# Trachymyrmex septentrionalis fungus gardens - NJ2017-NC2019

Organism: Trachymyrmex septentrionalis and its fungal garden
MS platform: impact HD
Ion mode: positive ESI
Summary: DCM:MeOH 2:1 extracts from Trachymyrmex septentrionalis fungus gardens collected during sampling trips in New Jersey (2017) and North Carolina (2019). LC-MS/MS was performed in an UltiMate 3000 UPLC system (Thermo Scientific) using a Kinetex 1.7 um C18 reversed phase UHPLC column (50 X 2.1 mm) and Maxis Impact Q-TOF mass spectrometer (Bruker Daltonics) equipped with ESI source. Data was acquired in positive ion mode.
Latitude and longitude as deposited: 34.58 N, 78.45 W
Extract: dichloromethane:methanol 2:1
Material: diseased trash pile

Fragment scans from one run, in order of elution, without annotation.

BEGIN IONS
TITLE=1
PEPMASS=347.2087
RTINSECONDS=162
188.1084 100
187.1255 28
173.0715 12
170.0972 23
156.0795 25
128.0816 17
114.0638 33
102.0293 12
86.0668 17
84.0125 9
END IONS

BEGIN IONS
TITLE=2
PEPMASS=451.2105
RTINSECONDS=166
451.2111 100
394.2061 4
393.2028 36
213.1071 2
199.0540 5
153.0435 2
145.0378 7
130.0239 6
127.0283 2
99.0263 3
END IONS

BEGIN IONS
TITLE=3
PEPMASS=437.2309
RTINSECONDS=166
437.2309 100
435.2146 8
258.1181 6
213.1097 5
209.0785 4
146.0535 4
126.0273 5
120.0545 6
99.0147 6
86.0675 6
END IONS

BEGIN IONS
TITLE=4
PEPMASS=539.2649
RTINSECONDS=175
539.2647 100
537.2961 1
537.2310 2
537.1954 1
482.2589 2
481.2587 14
311.1688 1
311.1431 1
216.0578 1
102.0248 1
END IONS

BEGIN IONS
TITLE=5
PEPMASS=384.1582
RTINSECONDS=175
382.1850 9
204.0680 20
186.0568 12
168.0445 16
144.0431 40
139.0332 12
138.0312 100
127.0317 12
126.0301 89
84.0131 17
END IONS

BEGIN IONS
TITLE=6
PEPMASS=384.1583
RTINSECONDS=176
382.1811 18
269.0653 16
204.0708 17
168.0440 23
150.0361 14
144.0421 35
138.0316 100
135.0197 15
126.0297 98
84.0137 30
END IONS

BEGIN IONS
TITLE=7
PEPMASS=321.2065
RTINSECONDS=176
321.2066 100
275.1996 6
231.0485 5
216.1173 5
199.0222 5
174.0720 19
166.0655 12
146.0385 11
121.0583 6
120.0548 80
END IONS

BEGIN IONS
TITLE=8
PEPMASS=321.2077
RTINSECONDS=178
321.2074 80
199.0207 6
174.0719 11
166.0658 14
146.0369 12
131.0268 8
121.0581 7
121.0393 6
120.0549 100
81.0388 6
END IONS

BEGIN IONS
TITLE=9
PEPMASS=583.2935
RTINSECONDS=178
583.2917 100
581.2728 3
558.0127 2
526.2896 2
525.2888 10
338.1936 2
311.1560 2
307.1401 2
213.1078 2
184.0524 2
END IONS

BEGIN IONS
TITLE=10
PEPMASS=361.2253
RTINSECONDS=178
238.2000 12
203.1285 11
202.1265 100
186.0886 5
171.1021 6
170.0983 22
144.0429 9
128.0818 31
116.0434 18
99.0168 9
END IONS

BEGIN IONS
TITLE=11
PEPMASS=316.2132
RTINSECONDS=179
270.1909 7
252.1816 7
172.1138 4
159.0996 6
159.0678 7
158.0958 100
146.0948 12
105.0438 4
98.0672 20
90.0249 5
END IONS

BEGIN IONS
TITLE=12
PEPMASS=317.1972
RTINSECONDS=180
283.1545 6
270.1944 6
252.1855 7
225.1092 4
199.0943 5
159.0683 11
158.0957 100
121.0757 5
107.0584 6
98.0674 17
END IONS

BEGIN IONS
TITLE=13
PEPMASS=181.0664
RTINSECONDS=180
176.9600 5
136.0224 11
135.0197 100
125.0360 7
121.0755 7
109.0332 5
107.0207 6
91.9963 11
79.0227 5
77.0064 9
END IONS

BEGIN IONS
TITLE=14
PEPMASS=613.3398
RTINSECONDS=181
613.3389 100
611.3084 3
611.2592 4
610.2847 3
610.2411 2
325.1851 4
293.1261 2
213.1064 2
150.0341 2
86.0650 2
END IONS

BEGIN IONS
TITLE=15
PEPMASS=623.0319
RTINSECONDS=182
623.0322 100
558.0155 28
540.0038 91
477.9857 34
475.9895 21
455.9825 20
415.9651 14
413.9710 13
393.9640 20
331.9442 12
END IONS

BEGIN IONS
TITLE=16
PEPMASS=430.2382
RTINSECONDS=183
430.2363 9
242.1227 6
217.1102 13
216.1063 100
176.0725 4
159.0438 30
123.0921 17
115.0131 14
102.0629 6
99.0159 3
END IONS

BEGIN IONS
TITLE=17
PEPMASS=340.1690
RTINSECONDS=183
338.1923 100
338.1590 78
231.0496 53
197.1120 63
175.0522 55
169.1149 59
149.0722 65
137.0349 63
117.0433 55
107.0580 48
END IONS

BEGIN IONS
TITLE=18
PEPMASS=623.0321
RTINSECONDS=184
623.0322 100
558.0158 31
540.0039 92
477.9855 34
475.9892 22
455.9834 21
415.9657 14
413.9712 13
393.9633 22
331.9441 12
END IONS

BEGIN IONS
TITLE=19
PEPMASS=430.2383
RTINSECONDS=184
430.2390 10
242.1239 6
217.1091 13
216.1063 100
176.0717 5
159.0436 39
123.0915 14
115.0125 11
102.0635 6
99.0151 6
END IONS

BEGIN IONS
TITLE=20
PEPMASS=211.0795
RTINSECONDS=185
178.0001 5
165.0703 9
147.0582 13
136.0247 6
121.0746 7
119.0597 100
105.0427 10
91.0244 13
END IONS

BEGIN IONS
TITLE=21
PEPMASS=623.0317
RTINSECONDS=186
623.0312 100
558.0147 32
540.0036 97
477.9852 33
475.9897 22
455.9830 17
415.9659 14
413.9717 13
393.9637 21
331.9445 12
END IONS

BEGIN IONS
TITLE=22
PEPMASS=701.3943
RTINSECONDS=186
701.3947 100
699.3093 2
699.2466 2
522.2296 2
393.1768 2
379.1613 2
347.1385 2
337.1368 2
279.1261 2
213.1036 3
END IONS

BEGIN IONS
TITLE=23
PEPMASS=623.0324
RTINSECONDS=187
623.0310 100
558.0150 30
540.0036 96
477.9857 36
475.9894 21
455.9825 19
415.9671 13
413.9698 15
393.9640 21
331.9434 11
END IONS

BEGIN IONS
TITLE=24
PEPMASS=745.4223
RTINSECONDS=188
745.4209 100
743.3225 1
742.3090 1
461.1490 1
419.1931 1
397.1516 1
373.1074 1
367.1596 1
315.1534 1
213.1088 1
END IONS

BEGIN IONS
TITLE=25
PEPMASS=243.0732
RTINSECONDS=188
243.0736 39
216.0603 37
200.0629 7
199.0496 7
198.0480 81
173.0689 8
172.0663 100
170.0508 21
145.0536 15
130.0406 7
END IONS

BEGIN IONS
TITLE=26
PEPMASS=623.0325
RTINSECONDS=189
623.0313 100
558.0153 29
541.0072 12
540.0040 87
477.9856 34
475.9901 20
455.9827 19
415.9665 11
413.9707 15
393.9645 21
END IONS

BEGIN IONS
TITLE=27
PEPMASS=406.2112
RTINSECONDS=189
406.2107 100
403.7062 7
403.2037 4
391.1981 3
389.1839 5
144.0529 3
136.0525 5
133.0611 3
120.0545 4
98.0341 2
END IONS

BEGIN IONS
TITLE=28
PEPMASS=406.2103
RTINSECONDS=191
406.2125 100
404.2123 11
404.1700 11
391.1989 16
389.1821 13
230.0859 10
200.1201 11
136.0541 11
133.0616 17
89.0311 12
END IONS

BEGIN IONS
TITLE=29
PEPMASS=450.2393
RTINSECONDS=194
450.2391 100
448.2374 6
447.7331 3
447.2296 12
290.1106 3
274.1476 4
177.0907 4
144.0506 3
133.0621 4
128.0449 2
END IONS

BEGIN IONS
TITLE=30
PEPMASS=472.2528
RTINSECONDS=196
472.2520 100
470.3203 16
470.2664 7
470.2130 4
469.7456 3
469.2449 7
469.1913 4
260.1392 4
133.0625 10
89.0299 5
END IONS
